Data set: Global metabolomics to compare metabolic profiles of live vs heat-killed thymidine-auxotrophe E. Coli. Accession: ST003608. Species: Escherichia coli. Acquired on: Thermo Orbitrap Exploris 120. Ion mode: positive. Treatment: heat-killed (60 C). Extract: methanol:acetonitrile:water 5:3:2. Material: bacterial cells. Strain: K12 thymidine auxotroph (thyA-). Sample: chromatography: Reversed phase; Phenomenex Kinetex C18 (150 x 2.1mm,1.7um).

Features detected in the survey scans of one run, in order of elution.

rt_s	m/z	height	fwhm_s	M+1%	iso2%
207	96.056	7.1e4	1	-	-
207	121.064	6.8e4	4	-	-
207	218.140	6.7e4	5	-	-
207	147.067	6.6e4	2	-	-
207	193.108	6.5e4	5	-	-
207	230.140	5.9e4	9	-	-
207	183.124	5.0e4	5	-	-
207	123.092	4.6e4	3	-	-
207	119.082	4.5e4	9	-	-
207	235.167	4.4e4	4	-	-
207	70.065	4.3e4	9	-	-
207	168.077	4.0e4	7	-	-
207	86.060	3.7e4	5	-	-
207	156.113	3.5e4	12	-	-
208	87.092	4.1e5	2	-	-
208	125.107	8.7e4	2	-	-
208	247.167	5.3e4	9	-	-
208	605.382	4.3e4	6	-	-
208	127.106	4.2e4	13	-	-
208	183.160	3.6e4	3	-	-
208	562.356	3.8e4	10	-	-
208	203.086	3.5e4	14	-	-
208	539.371	6.4e4	12	-	-
209	561.353	9.0e4	10	-	-
209	617.929	5.9e4	16	-	-
209	100.014	4.0e4	5	-	-
209	206.104	6.5e4	6	-	-
209	108.056	6.3e4	2	-	-
209	922.659	4.0e4	6	-	-
210	161.082	3.7e5	2	-	-
210	188.093	1.3e5	1	-	-
210	615.451	4.9e4	10	79	-
210	217.120	1.2e5	2	-	-
210	139.988	5.8e5	12	-	-
210	144.984	7.0e4	2	-	-
211	119.528	4.4e4	12	-	-
211	706.530	3.6e4	18	-	-
211	539.162	2.7e5	6	32	-
211	175.098	1.6e5	1	-	-
211	618.431	5.5e4	6	-	-
212	112.520	1.9e5	5	-	-
212	541.121	1.5e5	6	42	27
212	519.139	5.1e4	5	-	-
212	133.033	4.9e4	2	-	-
212	154.117	4.0e4	13	-	-
212	781.188	5.1e4	4	77	-
212	122.071	4.5e5	5	-	-
212	140.082	4.4e5	5	-	-
212	136.087	3.8e5	4	-	-
212	149.082	3.6e5	9	-	-
212	107.061	2.0e5	4	-	-
212	74.060	1.5e5	5	-	-
212	776.233	1.3e5	4	71	-
212	177.077	8.3e4	4	-	-
212	215.104	8.0e4	4	-	-
212	173.082	6.8e4	4	-	-
212	241.120	4.3e4	8	-	-
212	139.074	3.7e4	2	-	-
212	158.092	3.7e4	2	-	-
213	110.071	9.1e5	5	-	-
213	101.035	4.6e5	4	-	-
213	155.118	5.2e4	13	-	-
213	564.197	8.5e4	5	39	-
213	108.518	3.7e4	7	-	-
213	161.082	3.5e5	9	-	-
213	143.959	1.4e5	65	-	-
213	200.093	1.2e5	9	-	-
213	160.074	1.1e5	10	-	-
213	214.109	7.3e4	4	-	-
213	174.090	5.7e4	19	-	-
213	184.108	3.8e4	3	-	-
213	129.102	3.7e4	8	-	-
213	270.146	3.7e4	4	-	-
214	165.113	4.0e5	4	-	-
214	167.129	2.5e5	4	-	-
214	192.124	2.4e5	4	-	-
214	190.109	2.3e5	9	-	-
214	177.113	2.0e5	9	-	-
214	178.109	1.8e5	9	-	-
214	204.124	1.7e5	9	-	-
214	206.140	1.4e5	4	-	-
214	180.124	1.3e5	2	-	-
214	233.151	8.4e4	1	-	-
214	164.118	8.1e4	1	-	-
214	156.077	7.9e4	9	-	-
214	161.970	7.0e4	27	-	-
214	164.093	4.9e4	9	-	-
214	221.151	4.8e4	9	-	-
214	211.119	4.8e4	3	-	-
214	203.104	4.6e4	19	-	-
214	197.103	4.5e4	21	-	-
214	101.509	3.7e4	11	-	-
214	125.084	3.5e4	2	-	-
214	217.120	2.2e5	2	-	-
214	140.996	2.1e5	65	-	-
214	169.108	1.2e5	2	-	-
214	122.097	7.8e5	5	-	-
214	133.033	4.1e4	5	-	-
214	185.989	1.2e5	63	-	-
214	613.182	5.9e4	11	-	-
